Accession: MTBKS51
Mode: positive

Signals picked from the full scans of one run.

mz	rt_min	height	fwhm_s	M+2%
219.056	3.86	4.4e1	2	-
531.983	3.86	3.7e1	3	-
423.076	3.86	8.4e1	3	-
319.138	3.86	7.8e1	3	-
308.106	3.86	7.8e1	3	-
558.173	3.86	6.0e1	2	-
403.108	3.86	4.8e1	3	-
431.096	3.86	4.7e1	4	-
452.108	3.91	9.7e1	3	-
186.956	3.91	6.9e1	11	-
154.987	3.91	3.5e1	6	-
373.114	3.95	7.1e1	4	-
810.104	3.96	7.7e1	5	-
790.238	3.96	6.4e1	2	-
595.141	3.96	4.9e1	3	-
796.192	3.96	3.7e1	5	-
208.066	3.97	1.4e2	3	-
411.074	3.97	1.3e2	3	-
409.097	3.97	1.3e2	3	-
418.155	3.97	1.2e2	3	-
795.200	3.97	1.1e2	3	-
432.173	3.97	1.0e2	3	-
611.137	3.97	9.9e1	2	-
386.110	3.97	8.8e1	3	-
226.078	3.97	6.4e1	4	-
635.130	3.97	4.9e1	3	-
426.067	3.97	3.6e1	3	-
175.037	3.97	3.6e1	4	-
811.107	3.97	9.5e1	4	-
338.001	3.97	4.5e1	4	-
538.176	3.99	1.4e2	3	-
387.190	4.00	6.4e1	3	-
843.293	4.00	4.2e1	3	-
189.128	4.00	3.9e1	3	-
425.137	4.01	6.7e1	2	-
191.029	4.01	4.4e1	3	-
787.200	4.05	5.1e1	3	-
128.951	4.14	6.9e1	43	-
172.094	4.16	1.3e2	3	-
207.060	4.16	3.9e1	4	-
420.996	4.17	6.8e1	3	-
379.974	4.17	4.6e1	4	-
229.973	4.17	4.1e1	3	-
161.021	4.17	3.5e1	3	-
351.017	4.18	5.9e1	3	-
194.052	4.18	5.6e1	3	-
192.041	4.18	5.3e1	3	-
180.041	4.18	5.1e1	4	-
209.039	4.18	3.8e1	5	-
211.059	4.18	3.5e1	3	-
180.036	4.19	3.9e1	4	-
154.991	4.19	3.8e1	8	-
162.053	4.25	1.3e2	3	-
340.149	4.26	1.1e2	4	-
417.065	4.26	4.9e1	3	-
376.037	4.26	3.6e1	4	-
669.185	4.26	3.4e1	3	-
127.038	4.27	5.8e1	4	-
231.046	4.27	5.5e1	3	-
449.095	4.30	9.8e1	3	-
237.189	4.32	7.8e1	4	-
182.969	4.32	3.4e1	5	-
235.618	4.33	1.2e2	3	-
102.013	4.33	4.7e1	51	-
741.193	4.35	8.1e1	4	-
154.987	4.36	4.1e1	8	-
575.158	4.36	6.8e1	4	-
130.006	4.36	6.4e1	4	-
772.237	4.36	3.8e1	3	-
207.137	4.37	8.2e1	4	-
189.123	4.37	5.0e1	4	-
109.063	4.37	4.1e1	3	-
409.168	4.37	3.8e1	4	-
151.076	4.37	3.6e1	3	-
369.178	4.38	4.5e1	4	-
481.128	4.38	3.9e1	3	-
102.016	4.39	4.3e1	5	-
443.285	4.40	1.2e2	3	-
512.187	4.41	6.1e1	4	-
177.047	4.44	4.1e1	3	-
535.985	4.44	3.6e1	3	-
130.064	4.45	1.2e2	4	-
452.021	4.45	7.9e1	4	-
205.040	4.45	7.1e1	4	-
421.006	4.45	6.8e1	4	-
238.072	4.45	6.0e1	4	-
877.160	4.45	4.2e1	3	-
422.005	4.45	3.5e1	2	-
206.047	4.46	5.8e1	3	-
532.979	4.46	3.4e1	2	-
154.991	4.50	4.3e1	5	-
235.174	4.52	4.3e1	5	-
409.172	4.54	4.2e1	4	-
440.099	4.55	1.4e2	3	-
165.125	4.55	7.0e1	3	-
189.126	4.55	5.2e1	3	-
530.049	4.58	3.8e1	4	-
569.063	4.59	5.7e1	4	-
1064.143	4.59	4.7e1	3	-
1210.191	4.59	4.6e1	3	-
